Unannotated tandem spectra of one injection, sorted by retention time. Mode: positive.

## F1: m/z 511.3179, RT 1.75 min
# mz,norm. int.
140.0583,2
160.0222,5
203.0330,3
207.1338,2
387.1335,1
388.1895,3
496.2832,1
497.2543,2
511.3154,100

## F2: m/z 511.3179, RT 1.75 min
# mz,norm. int.
74.0534,8
82.0523,13
140.0776,4
156.1274,3
194.9662,3
248.1182,9
249.0989,2
250.1190,6
268.0397,1
325.0051,6
331.2434,7
344.1159,2
374.0480,5
377.2219,2
383.2115,3
384.2130,2
394.2451,3
440.1760,4
452.1688,3
479.1241,3
495.3593,2
507.5455,2
511.3111,100

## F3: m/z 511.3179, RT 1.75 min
# mz,norm. int.
56.0385,38
57.0564,8
59.0389,6
72.0698,6
74.0492,100
96.0689,18
100.0616,8
109.0869,11
111.0333,15
123.1043,8
134.0440,18
138.1149,6
139.1206,8
140.0925,7
141.0578,12
156.1223,20
189.0624,9
203.0401,24
229.9671,13
238.0312,8
277.0905,11
289.0893,7
295.1746,16
297.1481,12
301.1054,8
351.1307,12
357.1382,9
391.2611,7

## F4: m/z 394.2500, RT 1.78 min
# mz,norm. int.
152.0560,42
167.8645,12
184.0245,51
191.0572,100
196.0251,61
201.1294,47
258.0914,18
259.1591,44
310.1560,18
377.1805,81
378.2802,44
379.2640,39
392.0791,14

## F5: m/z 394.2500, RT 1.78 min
# mz,norm. int.
57.0225,26
67.0443,100
84.0690,60
95.0738,37
96.0331,32
100.0627,100
105.0569,49
110.0832,18
116.9771,26
118.9592,72
121.0534,59
122.9770,48
131.0716,20
133.0512,21
135.0930,30
136.0628,18
164.0406,36
197.0531,40
212.1149,21
216.0417,26
229.0055,23
230.1607,26
241.0565,24
246.0956,18
264.1429,21
282.1201,27
299.1052,22
353.1262,23

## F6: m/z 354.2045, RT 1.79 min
# mz,norm. int.
58.0535,41
84.0688,17
85.0520,32
91.0495,31
95.0361,37
100.0969,39
136.0663,17
140.0437,48
144.0656,23
146.0660,34
196.0582,24
201.0926,35
225.1255,20
226.1078,42
236.1848,21
239.1059,18
252.1224,23
256.1150,24
275.1992,40
288.0855,18
292.1199,23
305.0565,22
309.1879,17
315.1748,16
319.2292,27
336.1208,48
336.1884,100
339.1864,23

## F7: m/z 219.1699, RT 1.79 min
# mz,norm. int.
55.0076,100
55.0456,48
85.0512,16
121.0867,48
123.0633,69
133.0462,51
133.0928,30
137.0887,17
145.0926,31
149.0774,15
150.0444,16
159.0990,35
161.1152,87
163.1373,63
165.1122,37
174.1152,48
176.0168,14
191.0992,45
201.1506,27
204.1290,58
206.0702,43

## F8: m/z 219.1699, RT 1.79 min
# mz,norm. int.
55.0064,33
55.0449,13
65.0312,34
67.0448,100
68.9672,42
77.0269,38
78.0311,26
84.9978,34
91.0428,91
93.0571,28
105.0558,83
108.0537,29
115.0465,29
119.0754,19
121.0856,13
122.0638,13
131.0693,23
134.0658,14
139.0407,14
140.0405,26
144.9955,24
145.0312,20
147.0997,22
152.0533,16
155.0718,16
158.0420,29
173.1024,21
189.1195,13

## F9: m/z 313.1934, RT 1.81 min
# mz,norm. int.
98.9683,6
111.0838,9
120.0406,5
146.0560,11
150.0984,3
177.0472,3
198.0115,7
266.0688,6
271.0882,1
295.0924,6
295.1324,7
298.2355,4
313.1971,100

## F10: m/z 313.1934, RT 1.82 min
# mz,norm. int.
57.0328,5
118.0835,11
145.0745,5
146.0605,42
147.0601,28
176.1081,13
180.0784,5
182.0820,5
197.0527,12
221.0741,12
226.9512,23
227.0830,9
237.0782,1
238.0535,7
246.1231,6
254.1101,8
257.1590,22
258.0866,4
271.1509,22
272.1538,3
287.0817,2
289.1097,5
296.1154,3
296.1405,8
298.1896,4
313.1935,100

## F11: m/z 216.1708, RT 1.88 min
# mz,norm. int.
82.0672,9
83.0447,3
95.0826,5
107.0672,3
109.0618,3
109.1051,1
112.0723,7
117.0497,6
124.0727,6
145.0965,6
148.1150,13
151.1483,11
161.0609,3
168.0614,9
170.0909,8
173.0263,7
173.1272,2
188.1037,2
189.1363,4
190.1175,2
201.1575,3
216.1720,100

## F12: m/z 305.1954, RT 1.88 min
# mz,norm. int.
58.0712,7
69.0662,5
71.0495,3
81.0685,9
93.0653,4
95.0831,10
103.0484,4
104.1038,4
105.0676,22
109.0975,9
112.0723,4
119.0488,3
129.0647,3
133.1018,3
153.1274,8
154.1293,3
173.0956,3
181.1338,3
188.0868,3
191.0269,5
201.1331,8
247.0067,3
261.0618,3
261.0941,3
263.2065,4
290.1427,3
290.2077,3
305.1993,100

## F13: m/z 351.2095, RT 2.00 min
# mz,norm. int.
55.0508,100
83.0802,59
88.0730,54
93.0533,50
94.0546,37
105.0661,89
110.0589,29
131.0307,57
140.1448,23
149.0770,47
149.0919,36
151.0406,22
165.0786,24
167.0661,34
181.0700,26
184.0396,28
184.1102,25
191.0862,17
198.0628,21
207.0808,46
207.0950,22
209.0883,43
216.0826,37
217.0996,37
221.1003,61
261.1053,29
315.1779,35
317.1653,24

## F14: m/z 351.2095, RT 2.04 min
# mz,norm. int.
251.0786,6
283.1218,3
327.1436,4
328.1710,3
351.2100,100

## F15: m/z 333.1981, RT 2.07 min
# mz,norm. int.
61.0254,15
90.0431,23
96.0770,9
97.0984,11
105.0682,56
109.0655,16
121.0600,19
123.0804,19
124.0765,10
131.0819,8
136.0332,15
137.0955,14
149.1255,25
150.0862,18
151.0363,14
152.0668,15
168.1044,13
182.0839,11
195.0950,13
211.1750,16
261.1480,15
288.2278,7
290.2478,8
293.2425,8
316.2178,7
318.2380,55
319.2440,8
333.2028,100

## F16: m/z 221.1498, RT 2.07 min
# mz,norm. int.
71.0827,88
81.0299,30
84.0525,17
85.0621,58
95.0485,47
95.0817,16
97.0610,13
99.0799,27
107.0471,14
123.0730,19
127.1139,4
135.0383,7
135.1109,15
137.0956,70
139.1070,26
161.0953,7
167.0879,2
193.1607,6
203.1675,7
207.0280,22
221.1507,100

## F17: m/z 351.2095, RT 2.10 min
# mz,norm. int.
89.0599,3
177.1084,2
223.0989,6
224.0962,9
307.2509,3
310.1492,3
336.1189,3
351.2147,100

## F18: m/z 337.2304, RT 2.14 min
# mz,norm. int.
121.0613,4
134.0847,8
153.0823,13
265.0798,3
278.0725,7
294.2540,11
320.2117,11
321.0984,11
337.2288,100

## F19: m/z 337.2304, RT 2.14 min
# mz,norm. int.
55.0513,16
105.0670,100
111.0669,5
171.0919,37
226.1781,29

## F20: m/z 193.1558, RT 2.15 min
# mz,norm. int.
67.0518,5
71.0485,6
81.0297,5
81.0675,7
83.0436,12
85.0599,4
93.0693,4
95.0405,10
95.0808,12
97.0599,7
105.0291,4
109.0586,7
109.0944,8
111.0758,5
119.0798,6
121.0576,8
121.0964,7
122.0677,2
123.0752,24
124.0831,5
124.1139,4
133.0986,4
147.1087,3
149.1250,5
165.9213,1
175.1375,14
179.1017,3
193.1545,100

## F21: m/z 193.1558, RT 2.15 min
# mz,norm. int.
53.0337,5
55.0136,10
55.0511,33
67.0496,24
71.0458,66
79.0490,31
81.0285,44
81.0669,30
82.0684,26
83.0441,7
83.0834,6
91.0498,13
93.0662,15
94.0680,10
95.0828,68
97.0606,25
107.0811,5
109.0604,20
109.1009,18
123.0762,100
124.0784,13
133.0751,13
136.0834,14
146.0616,9
148.0743,18
167.0546,7
180.0809,6
193.1540,20

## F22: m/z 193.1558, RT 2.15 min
# mz,norm. int.
53.0349,100
54.0405,2
55.0158,29
55.0512,16
57.0314,5
67.0506,24
71.0477,6
77.0371,32
78.0394,27
79.0507,4
81.0299,10
82.0308,5
83.0457,23
91.0539,5
93.0644,6
94.0712,13
108.9510,10
110.0615,4
113.0271,7
117.0621,3
118.9608,34
125.0782,10
140.0446,22
167.0844,12
178.0588,7

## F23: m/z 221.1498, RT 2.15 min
# mz,norm. int.
59.0452,28
67.0491,84
69.0683,39
71.0461,40
97.0603,63
99.0385,28
105.0635,18
107.0500,17
107.0794,37
109.0661,22
109.0965,52
110.0992,16
113.0537,41
119.0865,47
123.0743,30
125.0554,55
135.0725,16
136.0793,41
147.1124,23
151.0666,48
153.0851,35
157.0942,25
164.0608,26
165.0815,22
193.1529,75
196.1099,26
207.0336,17
221.1492,100

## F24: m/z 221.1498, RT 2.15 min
# mz,norm. int.
67.0527,49
69.0657,32
71.0449,22
79.0507,41
81.0288,27
81.0662,41
93.0737,50
95.0812,55
96.0673,22
97.0082,20
97.0595,50
105.0633,15
109.0592,12
109.0971,22
111.0789,12
113.0530,18
123.0773,100
125.0575,20
133.0978,11
162.1305,27
165.0827,13
167.0515,18
168.0675,15
181.0649,15
191.0484,25
193.1493,30
194.1595,22
208.1038,15

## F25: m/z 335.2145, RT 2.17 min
# mz,norm. int.
91.0495,4
100.0760,5
115.0348,1
121.1021,7
139.0564,1
153.0892,1
159.0488,2
165.0705,4
179.1037,4
198.0799,1
220.1686,2
247.1294,4
277.1046,3
289.2190,2
290.1202,2
303.1144,1
306.2029,3
320.2217,2
335.2179,100

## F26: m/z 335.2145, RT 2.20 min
# mz,norm. int.
53.9763,100
89.0120,57
91.0128,73
155.0844,56
317.2001,100
333.3905,47

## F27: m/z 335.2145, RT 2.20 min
# mz,norm. int.
113.0431,34
119.0291,100
138.9333,31
139.0567,61
152.0188,50
233.0553,69
277.0751,72
289.1954,30
317.1183,59
317.1900,48
318.0390,93
318.1968,93

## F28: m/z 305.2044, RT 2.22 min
# mz,norm. int.
92.0570,8
107.0863,8
111.0620,5
123.1209,7
139.1134,29
145.0671,9
149.0942,2
214.1068,10
223.1049,11
237.1828,9
305.2080,100

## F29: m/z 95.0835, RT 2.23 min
# mz,norm. int.
55.0546,100
55.9332,15
65.0382,56
67.0538,83
77.0431,32
80.9706,22
95.0864,65

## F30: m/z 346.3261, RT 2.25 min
# mz,norm. int.
59.0474,9
109.0609,5
137.1298,7
139.1209,3
146.1198,4
194.0962,4
200.1254,6
210.8355,2
254.1844,6
284.2897,3
332.2517,2
346.3280,100

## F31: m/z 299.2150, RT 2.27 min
# mz,norm. int.
71.0886,2
106.0877,2
254.2029,1
284.2841,2
299.2191,100

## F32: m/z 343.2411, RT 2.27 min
# mz,norm. int.
315.2362,2
343.2444,100

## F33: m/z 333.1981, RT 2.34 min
# mz,norm. int.
71.0832,4
85.0263,3
85.1018,5
89.0567,2
112.0843,3
113.0964,3
134.0830,4
173.0914,3
195.1194,8
229.2094,2
238.0387,2
288.1571,2
290.1669,1
315.1502,2
333.2011,100

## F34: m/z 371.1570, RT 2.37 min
# mz,norm. int.
57.0687,13
81.0322,3
133.0859,9
226.0831,2
236.1010,2
254.1578,4
264.0817,1
273.0423,2
273.1488,3
275.1581,5
303.1255,1
344.4041,2
346.2032,1
357.2070,2
368.9046,1
371.1591,100

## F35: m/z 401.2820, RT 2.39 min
# mz,norm. int.
305.2064,2
401.2855,100

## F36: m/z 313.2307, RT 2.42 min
# mz,norm. int.
79.1164,8
313.2353,100

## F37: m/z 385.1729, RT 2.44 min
# mz,norm. int.
89.0558,1
96.0421,1
97.1002,1
110.0630,2
129.0445,2
167.1127,3
197.1336,3
225.1815,1
254.1252,1
294.2168,1
295.1317,2
308.2158,1
317.1737,2
332.2629,1
349.2084,1
367.2430,1
367.2913,1
385.1775,100

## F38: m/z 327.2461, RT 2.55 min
# mz,norm. int.
254.2598,82
300.2175,100
324.4163,44

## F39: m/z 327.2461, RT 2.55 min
# mz,norm. int.
57.0880,100
71.0834,2
71.1012,18
106.1026,27

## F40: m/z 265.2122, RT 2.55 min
# mz,norm. int.
55.0353,8
55.0706,4
57.0889,8
67.0719,14
81.0513,10
81.0860,6
82.0543,3
82.0902,5
85.1185,6
93.0884,6
95.1059,100
96.1080,14
106.0897,4
109.1236,10
113.1143,4
119.1045,11
121.0805,3
121.1211,5
122.1240,4
123.1035,4
135.1383,4
137.1187,5
149.1515,4
153.0693,3
153.1474,3
161.1510,5
167.1615,3
205.2186,9

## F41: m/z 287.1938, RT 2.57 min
# mz,norm. int.
71.0821,2
117.0909,1
123.1129,4
133.0969,3
145.8176,1
149.1294,7
151.1134,1
196.0704,1
230.0876,1
287.1946,100

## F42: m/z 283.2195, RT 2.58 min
# mz,norm. int.
89.0577,40
90.0659,23
147.1192,1
186.2184,7
268.0183,12
283.2205,100

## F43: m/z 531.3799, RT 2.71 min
# mz,norm. int.
68.0192,5
71.0830,10
81.0318,1
136.0709,4
171.0784,4
493.2403,6
498.4066,1
528.2596,1
531.3853,100

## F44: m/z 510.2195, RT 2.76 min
# mz,norm. int.
73.0296,2
74.0322,2
163.1023,2
219.0999,3
258.0743,2
288.1690,1
314.1385,1
349.6762,1
436.1403,2
454.1582,1
465.3698,1
510.2240,100

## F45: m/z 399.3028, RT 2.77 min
# mz,norm. int.
109.0599,99
248.1579,97
296.3000,100

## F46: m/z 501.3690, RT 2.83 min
# mz,norm. int.
83.0834,16
154.0491,9
222.1434,100
323.2295,59
445.1707,16
446.0765,74
484.2811,13
484.3344,12
485.3555,11
492.3576,52
498.3431,12
498.5687,6

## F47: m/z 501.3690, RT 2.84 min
# mz,norm. int.
85.1000,6
88.0729,10
89.0553,7
99.0448,9
135.1160,7
173.0602,20
175.0804,4
203.0772,13
215.2155,10
222.1437,4
228.2456,5
260.1599,10
283.2701,9
284.2628,10
326.9587,5
414.3524,4
422.3398,22
501.3733,100

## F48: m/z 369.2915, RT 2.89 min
# mz,norm. int.
369.2970,100
369.3884,6
369.4218,16
369.5859,3

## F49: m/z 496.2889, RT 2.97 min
# mz,norm. int.
95.0734,2
496.2923,100

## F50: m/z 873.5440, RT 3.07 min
# mz,norm. int.
360.3193,5
429.2583,3
615.4822,2
630.4425,3
867.7877,2
873.5452,100

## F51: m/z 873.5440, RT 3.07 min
# mz,norm. int.
59.0494,3
69.0670,8
333.2915,3
417.0331,3
473.3293,3
539.4285,4
541.3500,2
716.4327,4
731.5837,4
733.6059,3
748.5630,3
761.5322,4
797.5337,1
857.4994,6
857.7389,2
859.7834,2
873.5504,100

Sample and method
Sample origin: Antarctic bacteria
Instrument: Agilent QTOF
Study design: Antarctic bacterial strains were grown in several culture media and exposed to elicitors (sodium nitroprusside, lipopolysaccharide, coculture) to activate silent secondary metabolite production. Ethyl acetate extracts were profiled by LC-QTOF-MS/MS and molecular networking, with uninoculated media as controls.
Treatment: untreated control
Medium: GYA
Study: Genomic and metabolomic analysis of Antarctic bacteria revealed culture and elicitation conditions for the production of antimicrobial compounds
